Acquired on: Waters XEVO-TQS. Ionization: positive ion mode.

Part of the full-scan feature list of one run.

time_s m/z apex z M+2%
577 132.823 1.8e7 - -
577 147.096 1.6e7 - -
577 146.776 1.5e7 - -
577 146.648 1.5e7 - -
577 146.712 1.5e7 - -
577 534.583 1.4e7 - -
577 117.461 1.3e7 - -
577 695.172 1.3e7 - -
577 177.050 1.2e7 - -
577 135.127 1.2e7 - -
577 147.224 1.2e7 - -
577 534.711 1.1e7 - -
578 533.943 2.9e7 - -
578 534.071 2.8e7 - -
578 278.754 1.9e7 - -
578 630.655 1.8e7 - -
578 83.091 1.6e7 - -
578 99.476 1.6e7 - -
578 533.559 1.5e7 - -
578 94.548 1.4e7 - -
578 657.473 1.4e7 - -
578 144.984 1.2e7 - -
578 145.048 1.1e7 - -
578 704.900 1.1e7 - -
579 674.882 1.3e8 - -
579 675.074 1.3e8 - -
579 675.266 1.2e8 - -
579 675.714 5.1e7 - -
579 676.418 2.6e7 - -
579 276.642 2.2e7 - -
579 630.719 2.0e7 - -
579 214.109 1.8e7 - -
579 704.324 1.6e7 - -
579 703.812 1.6e7 - -
579 56.977 1.3e7 - -
579 83.219 1.3e7 - -
579 151.128 1.3e7 - -
579 84.883 1.2e7 - -
579 56.785 1.2e7 - -
579 144.728 1.2e7 - -
579 85.203 1.1e7 - -
580 630.463 2.6e7 - -
580 657.153 2.1e7 - -
580 276.706 2.1e7 - -
580 703.940 1.8e7 - -
580 630.911 1.5e7 - -
580 214.365 1.5e7 - -
580 82.835 1.4e7 - -
580 704.452 1.3e7 - -
580 82.707 1.3e7 - -
580 688.195 1.3e7 - -
580 57.041 1.3e7 - -
580 139.287 1.2e7 - -
580 687.811 1.2e7 - -
580 145.112 1.2e7 - -
580 144.664 1.1e7 - -
580 268.385 1.1e7 - -
580 85.011 1.1e7 - -
580 676.738 1.1e7 - -
580 282.083 1.1e7 - -
581 629.822 3.1e7 - -
581 148.760 2.7e7 - -
581 148.952 2.5e7 - -
581 148.888 2.5e7 - -
581 149.144 2.4e7 - -
581 148.824 2.4e7 - -
581 277.218 2.4e7 - -
581 148.632 2.3e7 - -
581 148.568 2.3e7 - -
581 630.526 2.3e7 - -
581 148.504 2.1e7 - -
581 278.626 1.8e7 - -
581 133.079 1.7e7 - -
581 132.631 1.6e7 - -
581 80.722 1.5e7 - -
581 68.882 1.5e7 - -
581 150.808 1.4e7 - -
581 132.503 1.2e7 - -
581 56.849 1.1e7 - -
581 276.514 1.1e7 - -
581 84.691 1.1e7 - -
582 148.696 2.5e7 - -
582 277.282 2.2e7 - -
582 138.903 2.0e7 - -
582 149.208 1.9e7 - -
582 138.711 1.8e7 - -
582 704.388 1.5e7 - -
582 82.963 1.4e7 - -
582 138.519 1.3e7 - -
582 528.054 1.3e7 - -
582 687.939 1.3e7 - -
582 144.792 1.2e7 - -
582 176.986 1.2e7 - -
582 281.763 1.1e7 - -
583 276.834 2.3e7 - -
583 276.898 2.2e7 - -
583 704.068 2.0e7 - -
583 138.583 1.6e7 - -
583 399.148 1.6e7 - -
583 122.902 1.5e7 - -
583 123.094 1.4e7 - -
583 146.584 1.4e7 - -
583 88.723 1.3e7 - -
583 128.918 1.3e7 - -
583 71.250 1.3e7 - -
583 527.798 1.2e7 - -
583 527.926 1.2e7 - -
583 177.178 1.1e7 - -
583 694.852 1.1e7 - -
583 282.275 1.1e7 - -
584 674.754 1.3e8 - -
584 675.394 1.0e8 - -
584 675.586 7.2e7 - -
584 675.778 5.1e7 - -
584 675.970 4.2e7 - -
584 630.334 3.3e7 - -
584 132.887 2.0e7 - -
584 398.956 1.7e7 - -
584 214.237 1.7e7 - -
584 630.847 1.6e7 - -
584 399.084 1.5e7 - -
584 277.410 1.5e7 - -
584 88.787 1.4e7 - -
584 134.935 1.4e7 - -
584 88.979 1.4e7 - -
584 704.516 1.3e7 - -
584 89.235 1.3e7 - -
584 57.169 1.2e7 - -
584 56.721 1.2e7 - -
584 56.913 1.2e7 - -
584 281.827 1.1e7 - -
585 674.818 1.3e8 - -
585 674.562 1.3e8 - -
585 674.690 1.3e8 - -
585 674.946 1.3e8 - -
585 675.010 1.3e8 - -
585 675.202 1.3e8 - -
585 675.138 1.2e8 - -
585 673.602 1.1e8 - -
585 675.458 9.1e7 - -
585 675.522 7.4e7 - -
585 673.538 4.9e7 - -
585 675.906 4.3e7 - -
585 676.098 3.8e7 - -
585 676.034 3.8e7 - -
585 630.142 3.7e7 - -
585 676.162 3.6e7 - -
585 676.290 3.2e7 - -
585 398.764 1.8e7 - -
585 399.020 1.7e7 - -
585 703.876 1.7e7 - -
585 95.252 1.6e7 - -
585 298.980 1.5e7 - -
585 298.852 1.5e7 - -
585 83.155 1.4e7 - -
585 398.636 1.3e7 - -
585 57.105 1.3e7 - -
585 81.234 1.2e7 - -
585 298.724 1.1e7 - -
586 704.132 1.7e7 - -
